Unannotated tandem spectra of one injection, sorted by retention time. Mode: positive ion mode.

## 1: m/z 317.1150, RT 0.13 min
high (over 40%)	317.1106
mid (10 to 40%)	256.9583
low (up to 10%)	88.1098 98.9727 214.9466 274.9666 282.2413 298.8761 298.9502 300.2597

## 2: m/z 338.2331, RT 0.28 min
high (over 40%)	59.0613
mid (10 to 40%)	60.0640 60.0818
low (up to 10%)	149.0199 256.9577 279.0886 279.1551 280.0934 321.2216 321.2631

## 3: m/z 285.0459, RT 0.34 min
high (over 40%)	71.0362 177.0405 179.0378
mid (10 to 40%)	88.0620 142.0864 152.0552 201.1227 235.0990 243.1195 268.1472

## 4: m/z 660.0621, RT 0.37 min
high (over 40%)	112.8945 114.8920 322.7183 340.0609 419.7333 473.7091 526.5689 642.2653 643.3459 660.0714

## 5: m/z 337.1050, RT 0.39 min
high (over 40%)	337.1042
mid (10 to 40%)	136.9381 138.9371 236.9145 238.9131
low (up to 10%)	112.8943 114.8922 140.9358 254.8526 262.7561

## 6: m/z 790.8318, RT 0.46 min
high (over 40%)	605.5486 790.8345
mid (10 to 40%)	316.9202 332.8937 414.8973 496.9007 512.8759 594.8752 610.8510 692.8582

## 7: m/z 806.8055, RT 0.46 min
high (over 40%)	332.8937 512.8796 610.8502 806.8116
mid (10 to 40%)	234.9160 414.8993 430.8639 528.8477 626.8215 708.8149

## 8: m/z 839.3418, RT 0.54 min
high (over 40%)	425.1363 453.1671
mid (10 to 40%)	839.3400

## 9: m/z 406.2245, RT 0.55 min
high (over 40%)	389.1864
mid (10 to 40%)	105.0702 121.0644
low (up to 10%)	106.0731 107.0762 122.0665 123.0703 268.1235 269.1273 388.1802

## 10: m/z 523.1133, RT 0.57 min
high (over 40%)	425.1348
mid (10 to 40%)	455.1785 523.1186

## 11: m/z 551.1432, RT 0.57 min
high (over 40%)	453.1666
mid (10 to 40%)	551.1409

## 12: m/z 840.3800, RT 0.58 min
high (over 40%)	453.1674 454.1712
mid (10 to 40%)	425.1356 426.1396

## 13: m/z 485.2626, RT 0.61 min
high (over 40%)	485.2646
mid (10 to 40%)	71.0614
low (up to 10%)	124.9915 185.0110 283.1761 284.1742 425.1281 450.3579 468.3692 483.7246

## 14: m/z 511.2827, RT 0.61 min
high (over 40%)	453.1663 511.2792
mid (10 to 40%)	97.0763 437.1913
low (up to 10%)	451.7306 476.2276 494.2343

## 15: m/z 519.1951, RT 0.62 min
high (over 40%)	437.1913
mid (10 to 40%)	519.1966
low (up to 10%)	104.1080 459.1810

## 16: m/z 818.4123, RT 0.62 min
high (over 40%)	415.2102 432.2376
mid (10 to 40%)	387.1795 404.2054 818.4087
low (up to 10%)	119.0851 135.0801 281.1381

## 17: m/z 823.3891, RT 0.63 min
high (over 40%)	437.1932
mid (10 to 40%)	409.1599
low (up to 10%)	453.1642

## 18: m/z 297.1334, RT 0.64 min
high (over 40%)	133.0646 149.0228 150.0263 297.1310
mid (10 to 40%)	206.0890 279.1216 280.1603
low (up to 10%)	105.0705 151.0753 279.2364

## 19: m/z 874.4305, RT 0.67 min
high (over 40%)	460.2657 689.6392
mid (10 to 40%)	415.2116 432.2357 443.2049
low (up to 10%)	119.0866 459.1712 575.4997 577.5208 601.5176

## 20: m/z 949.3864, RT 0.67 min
high (over 40%)	453.1656 535.1639
mid (10 to 40%)	889.3582
low (up to 10%)	437.1914 475.1485 867.3345 867.3735

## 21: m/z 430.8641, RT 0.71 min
high (over 40%)	133.0646 297.1322
mid (10 to 40%)	119.0865 279.1209 413.1948 414.1989 415.2120
low (up to 10%)	135.0806 151.0749 280.1255

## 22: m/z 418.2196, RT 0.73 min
high (over 40%)	418.2184
mid (10 to 40%)	119.0854 120.0889 121.0922
low (up to 10%)	133.0631 135.0787 136.0829 267.1216 283.1459 284.1497

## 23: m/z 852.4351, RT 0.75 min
high (over 40%)	437.1925 438.1971

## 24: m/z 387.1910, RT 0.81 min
high (over 40%)	331.1306 387.1939
mid (10 to 40%)	175.0150 314.1227 370.1867
low (up to 10%)	83.0497 105.0697 231.0779 275.0677 313.1212

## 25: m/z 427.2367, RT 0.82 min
high (over 40%)	427.2355
mid (10 to 40%)	59.0626
low (up to 10%)	119.0899 283.1715 284.1731 344.9922 369.1674

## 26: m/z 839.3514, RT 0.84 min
high (over 40%)	425.1425 453.1669 839.3549
low (up to 10%)	424.1625 454.1696 455.1677

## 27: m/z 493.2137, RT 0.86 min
high (over 40%)	451.1648 493.2138
mid (10 to 40%)	331.1299 387.1904 395.1011 433.1532
low (up to 10%)	97.0766 175.0154 377.0865 448.2064

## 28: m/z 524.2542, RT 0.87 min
high (over 40%)	451.1646
mid (10 to 40%)	395.1013 524.2543
low (up to 10%)	331.1294 377.0915 387.1935 433.1515 507.2263

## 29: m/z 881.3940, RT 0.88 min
high (over 40%)	467.1819
mid (10 to 40%)	453.1666 881.3922
low (up to 10%)	437.1970 466.2203

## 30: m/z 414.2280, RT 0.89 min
high (over 40%)	119.0855 397.2016 414.2292
mid (10 to 40%)	135.0802 263.1274
low (up to 10%)	107.0860 129.0535 133.0640 207.1021 247.1326

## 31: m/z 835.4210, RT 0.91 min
high (over 40%)	421.2077 437.1923
low (up to 10%)	419.1799 420.1855 453.1650

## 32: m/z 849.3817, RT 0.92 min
high (over 40%)	435.1560 849.3804
mid (10 to 40%)	437.1927 453.1676
low (up to 10%)	415.2138 416.2125 417.2176 664.6191

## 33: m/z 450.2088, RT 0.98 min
high (over 40%)	433.1763 450.2087
mid (10 to 40%)	119.0851
low (up to 10%)	135.0796 299.0986 309.2457 349.0986 405.1620

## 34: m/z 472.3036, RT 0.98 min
high (over 40%)	88.1128
mid (10 to 40%)	119.0841 133.0624 303.1550 427.1947 427.2202 455.3453 470.7953
low (up to 10%)	153.0900 437.2225

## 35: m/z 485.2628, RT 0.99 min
high (over 40%)	88.1119 485.2672
mid (10 to 40%)	59.0629 71.0613 89.1155
low (up to 10%)	133.0838 328.2019 427.1387 468.3504 468.3776

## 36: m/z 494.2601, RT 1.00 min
high (over 40%)	494.2535
mid (10 to 40%)	184.0728
low (up to 10%)	59.0612 88.1120 97.0804 301.1383 452.1807 476.2207 476.2380 477.1799

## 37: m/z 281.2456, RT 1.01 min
high (over 40%)	149.0221 150.0259 151.0269
mid (10 to 40%)	133.0648 207.0902
low (up to 10%)	122.0289 135.0818 205.0852 206.0884 263.2372

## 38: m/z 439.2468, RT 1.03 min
high (over 40%)	119.0846 261.1108 439.2421
mid (10 to 40%)	133.0627
low (up to 10%)	111.0456 117.0703 129.0583 263.1278 305.1748 338.2057

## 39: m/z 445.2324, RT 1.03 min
high (over 40%)	445.2372
mid (10 to 40%)	59.0625 428.2150
low (up to 10%)	119.0856 202.9557 333.1056 344.1328 386.2403 427.2014 427.2874

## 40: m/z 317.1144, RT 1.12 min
high (over 40%)	282.2495 317.1148
mid (10 to 40%)	264.2408 300.2617
low (up to 10%)	97.1001 246.2294 256.9644 263.2334 281.2464 299.2586

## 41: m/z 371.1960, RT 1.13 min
high (over 40%)	59.0620 371.1992
low (up to 10%)	129.0530 157.0989 159.1123 185.1308 221.1522 268.2654 268.9731 353.2539

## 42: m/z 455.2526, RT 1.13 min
high (over 40%)	455.2523
mid (10 to 40%)	59.0623
low (up to 10%)	283.2929 314.2431 337.2125 395.1689 395.2217 397.2074 438.2289

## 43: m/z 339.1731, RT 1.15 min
high (over 40%)	227.0452 283.1064 339.1732
mid (10 to 40%)	59.0634 129.0710 158.9968 219.0137 256.9547 256.9647 293.1873

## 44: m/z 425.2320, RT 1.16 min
high (over 40%)	133.0627 159.1159 187.1091 425.2257
mid (10 to 40%)	119.0870 169.1024 233.1161 291.1541 291.1700 337.1642

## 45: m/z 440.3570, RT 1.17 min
high (over 40%)	423.3325 440.3513
mid (10 to 40%)	283.1744
low (up to 10%)	89.0602 133.0845 141.1628 177.1117 229.2226 239.1451 289.1505

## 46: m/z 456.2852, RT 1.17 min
high (over 40%)	456.2846
mid (10 to 40%)	156.1371
low (up to 10%)	59.0627 60.0646 88.1139 98.0981 119.0882 263.1268 322.2104 397.2067

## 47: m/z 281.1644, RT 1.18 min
high (over 40%)	149.0225 150.0253 151.0263
mid (10 to 40%)	207.0893 281.1628
low (up to 10%)	57.0722 121.0260 206.0896 225.0979 263.2363

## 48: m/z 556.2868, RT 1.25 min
high (over 40%)	556.2859
mid (10 to 40%)	257.1368 273.1316 371.2232 380.1547 415.2722
low (up to 10%)	185.0801 397.1578 398.1592 522.2887

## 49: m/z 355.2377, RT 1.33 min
high (over 40%)	59.0614
mid (10 to 40%)	221.1143 279.1517 337.2501
low (up to 10%)	133.0637 149.0282 234.8882 243.0766 259.2460 299.1432

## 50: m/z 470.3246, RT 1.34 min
high (over 40%)	411.2497 470.3265
low (up to 10%)	88.1114 417.3346

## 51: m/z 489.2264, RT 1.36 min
high (over 40%)	489.2268
mid (10 to 40%)	59.0618
low (up to 10%)	119.0848 120.0895 133.0616 249.1118 250.1137 309.1712 416.2155 472.2787

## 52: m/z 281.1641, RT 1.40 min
high (over 40%)	149.0219 150.0247 151.0275
mid (10 to 40%)	207.0930 281.1657
low (up to 10%)	122.0304 123.0329 161.0349 205.0860 206.0873

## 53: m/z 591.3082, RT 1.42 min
high (over 40%)	574.4061 591.3095
mid (10 to 40%)	133.0851 291.2315 292.2374 448.2747 573.4111 589.5411
low (up to 10%)	59.0608 336.2654

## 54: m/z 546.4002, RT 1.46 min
high (over 40%)	546.3978
mid (10 to 40%)	184.0730 529.3726
low (up to 10%)	133.0850 247.2012 291.2288 335.2567 403.2340 485.2085 529.2642

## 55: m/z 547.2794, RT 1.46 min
high (over 40%)	547.2781
mid (10 to 40%)	530.3744
low (up to 10%)	59.0626 119.0840 184.0715 291.2275 292.2372 383.1416 404.2427 529.3740

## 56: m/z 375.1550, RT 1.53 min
high (over 40%)	157.1004 173.0556 375.1555
mid (10 to 40%)	141.0707 142.0780
low (up to 10%)	97.0801 133.0634 225.0829 225.0948 274.1693

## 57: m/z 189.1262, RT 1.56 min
high (over 40%)	133.0640 189.1263
mid (10 to 40%)	105.0706
low (up to 10%)	59.0669 77.0373 79.0597 88.1145 136.0902 171.0920 171.1168

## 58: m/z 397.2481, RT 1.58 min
high (over 40%)	59.0614 397.2476
low (up to 10%)	107.0842 119.0844 133.0657 135.0771 263.1260 296.1842 304.6959 379.2859

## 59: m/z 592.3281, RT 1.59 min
high (over 40%)	592.3308
mid (10 to 40%)	547.2570
low (up to 10%)	59.0622 119.0835 279.1312 413.1986 489.1755 518.3029 533.2654 547.2789

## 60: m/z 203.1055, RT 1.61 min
high (over 40%)	141.0681 142.0760 157.0998
mid (10 to 40%)	82.9978 101.0063 102.0908 115.0525 143.0526 203.1084
low (up to 10%)	186.1177

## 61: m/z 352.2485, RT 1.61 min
high (over 40%)	74.0979 352.2535
mid (10 to 40%)	251.1993 293.1848 335.2796
low (up to 10%)	183.1098 279.0819 279.0984 279.2211 335.3176

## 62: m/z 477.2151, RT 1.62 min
high (over 40%)	435.1664 477.2197
mid (10 to 40%)	183.0419 229.0019
low (up to 10%)	117.0104 147.0199 165.0309 379.1080 379.1284 434.2377

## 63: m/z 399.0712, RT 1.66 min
high (over 40%)	59.0622 296.2893 317.1090 338.9714 381.3024
mid (10 to 40%)	199.0708 256.9617 299.1687 338.9897 363.3348

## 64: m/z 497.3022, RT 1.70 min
high (over 40%)	184.0725 479.3315
mid (10 to 40%)	104.1070 185.0761
low (up to 10%)	86.0962 105.1095 124.9986 314.2758 420.2604 495.7628

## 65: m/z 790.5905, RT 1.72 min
high (over 40%)	790.5887
mid (10 to 40%)	591.3605 605.5511
low (up to 10%)	89.0610 133.0854 177.1123 221.1380 773.5710

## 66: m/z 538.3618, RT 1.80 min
high (over 40%)	538.3622
mid (10 to 40%)	339.2877 480.3057
low (up to 10%)	59.0621 184.0726 223.0624 437.1809 493.2240 493.2514 521.2392

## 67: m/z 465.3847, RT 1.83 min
high (over 40%)	235.1476 331.1449 465.3816
mid (10 to 40%)	59.0630 119.0833 220.1268 237.1602 281.1082
low (up to 10%)	197.0732 313.1409

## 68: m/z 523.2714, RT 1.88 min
high (over 40%)	184.0728 505.3482
mid (10 to 40%)	104.1076 185.0757 523.2648
low (up to 10%)	59.0627 105.1101 124.9999 340.2946 521.7014

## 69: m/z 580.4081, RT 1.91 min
high (over 40%)	522.3547
mid (10 to 40%)	580.4044
low (up to 10%)	184.0722 301.1398 302.1435 504.3418

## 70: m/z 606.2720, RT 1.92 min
high (over 40%)	546.2511
mid (10 to 40%)	457.1969 503.2032 518.2590 606.2776
low (up to 10%)	321.2094 440.2344 457.2241 524.2569 547.2571

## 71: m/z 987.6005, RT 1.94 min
high (over 40%)	987.6030
mid (10 to 40%)	367.2833 480.3065 508.3005
low (up to 10%)	339.2878 462.2984

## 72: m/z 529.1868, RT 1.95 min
high (over 40%)	473.1273 529.1897
low (up to 10%)	59.0619 89.0626 328.2049 329.2206 330.2102 488.2013 511.3520 512.4076

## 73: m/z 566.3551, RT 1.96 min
high (over 40%)	566.3557
mid (10 to 40%)	367.2847 465.1949 508.3097
low (up to 10%)	59.0633 102.1319 119.0861 429.1908 533.2335 549.2866

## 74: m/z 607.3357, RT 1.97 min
high (over 40%)	547.2546 607.3381
mid (10 to 40%)	458.2008 519.2593
low (up to 10%)	457.1944 457.2124 493.2159 533.3385 546.2629 549.3889

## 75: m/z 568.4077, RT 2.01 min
high (over 40%)	510.3547
mid (10 to 40%)	184.0721 568.4088
low (up to 10%)	104.1068 492.3440

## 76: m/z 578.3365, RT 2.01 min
high (over 40%)	578.3358
mid (10 to 40%)	88.1110 282.2799 300.2883 457.2026 518.2564
low (up to 10%)	119.0837 435.1730 533.2684 533.2923

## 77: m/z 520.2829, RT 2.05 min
high (over 40%)	503.2527
mid (10 to 40%)	313.1198 447.1928
low (up to 10%)	227.0469 257.0594 283.1101 369.1819

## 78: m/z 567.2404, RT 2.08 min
high (over 40%)	567.2397
mid (10 to 40%)	59.0629
low (up to 10%)	184.0701 465.1729 482.2520 509.1867 526.2346 526.2600

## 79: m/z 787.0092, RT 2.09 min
high (over 40%)	532.3360 787.0093
mid (10 to 40%)	473.2641 510.3526 533.3481
low (up to 10%)	104.1080 474.2731 511.3705 727.3021

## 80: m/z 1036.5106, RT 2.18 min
high (over 40%)	531.2735 548.3006 1036.5138
low (up to 10%)	119.0853 307.1169 397.2003 411.1797 506.3611

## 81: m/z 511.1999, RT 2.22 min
high (over 40%)	511.1975
mid (10 to 40%)	184.0714 455.1338
low (up to 10%)	104.1067 105.1089 125.0010 185.0760 328.2962 492.3486 493.3482

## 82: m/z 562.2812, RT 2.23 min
high (over 40%)	441.2065 502.2589
low (up to 10%)	162.9556 459.2223 501.1683 503.2549 524.2480 531.2778

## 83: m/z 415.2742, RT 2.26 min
high (over 40%)	295.1938
mid (10 to 40%)	119.0848 355.2182
low (up to 10%)	296.1968 313.2049

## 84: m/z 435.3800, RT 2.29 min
high (over 40%)	435.3757
mid (10 to 40%)	59.0613 165.0320 229.0021 377.1971
low (up to 10%)	117.0098 183.0417 377.1189 382.3252 399.3290

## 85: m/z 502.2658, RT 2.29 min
high (over 40%)	502.2649
mid (10 to 40%)	441.2083
low (up to 10%)	161.9575 339.2823 382.2424 429.1570 435.3602 459.2441 467.3177 485.2199

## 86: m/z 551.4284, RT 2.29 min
high (over 40%)	295.1913 534.2876
mid (10 to 40%)	119.0849 464.3134 493.3520
low (up to 10%)	120.0893 238.1669 310.1318 313.2062 414.1981

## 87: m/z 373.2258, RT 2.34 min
high (over 40%)	295.1961
mid (10 to 40%)	283.2616 284.2773 313.2148 338.2737 338.3064 355.2209 356.1258 356.2866 356.3260

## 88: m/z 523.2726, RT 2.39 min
high (over 40%)	523.2739
mid (10 to 40%)	59.0623
low (up to 10%)	184.0741 185.0774 223.1440 235.1461 327.2032 403.2133 463.2172 505.3394

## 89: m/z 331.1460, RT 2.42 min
high (over 40%)	220.1232 235.1463 331.1450
mid (10 to 40%)	314.1469
low (up to 10%)	92.0573 149.0234 205.0994 236.1208 237.1638 251.1396

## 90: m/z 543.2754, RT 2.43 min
high (over 40%)	543.2713
mid (10 to 40%)	59.0618 328.2088 329.2041 330.2149
low (up to 10%)	104.1032 133.0873 329.1890 506.3325 526.4286

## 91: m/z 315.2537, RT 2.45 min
high (over 40%)	59.0632 91.0527 98.9762 185.1142 228.1211 241.1692 270.2792 298.2720
mid (10 to 40%)	121.1011 255.0892

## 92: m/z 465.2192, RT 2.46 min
high (over 40%)	235.1477 331.1465 465.2242
mid (10 to 40%)	220.1219 223.1502 237.1610 293.3054 311.3150 313.1351 447.3036

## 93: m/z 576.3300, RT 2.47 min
high (over 40%)	531.2745 576.3321
mid (10 to 40%)	119.0848
low (up to 10%)	133.0634 149.0220 263.1252 279.1580 280.1613 397.2037 411.1788

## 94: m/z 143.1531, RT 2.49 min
high (over 40%)	143.1533
mid (10 to 40%)	59.0625 101.1080
low (up to 10%)	60.0464 84.0816 101.0035 102.0904 125.0663 125.0995 125.1117

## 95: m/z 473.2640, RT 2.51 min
high (over 40%)	473.2692
mid (10 to 40%)	59.0621
low (up to 10%)	293.2407 301.1417 383.2043 438.3748

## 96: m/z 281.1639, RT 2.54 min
high (over 40%)	149.0222 150.0266 151.0276
mid (10 to 40%)	207.0905 281.1671
low (up to 10%)	121.0290 122.0325 205.0850 206.0865

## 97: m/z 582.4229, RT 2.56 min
high (over 40%)	524.3721
mid (10 to 40%)	526.1878 582.4228
low (up to 10%)	104.1070 184.0738 219.1666 469.1042 506.3590 522.2787 565.2518

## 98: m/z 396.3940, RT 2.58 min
high (over 40%)	396.3937
mid (10 to 40%)	310.3073 353.3502
low (up to 10%)	70.0664 256.2512 295.1998 308.2771 308.2919 339.3345 361.3124

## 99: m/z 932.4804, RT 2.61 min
high (over 40%)	637.3060
mid (10 to 40%)	581.2393 654.3328 932.4824

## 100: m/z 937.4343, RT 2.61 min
high (over 40%)	659.2867 937.4393
mid (10 to 40%)	301.1406

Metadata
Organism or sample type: Mus musculus
Study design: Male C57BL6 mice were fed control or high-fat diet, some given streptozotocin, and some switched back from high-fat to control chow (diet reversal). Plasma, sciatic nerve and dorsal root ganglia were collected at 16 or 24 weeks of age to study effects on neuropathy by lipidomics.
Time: 24 weeks of age
Material: sciatic nerve
Treatment: high-fat diet plus streptozotocin
Strain: C57BL/6
Dataset: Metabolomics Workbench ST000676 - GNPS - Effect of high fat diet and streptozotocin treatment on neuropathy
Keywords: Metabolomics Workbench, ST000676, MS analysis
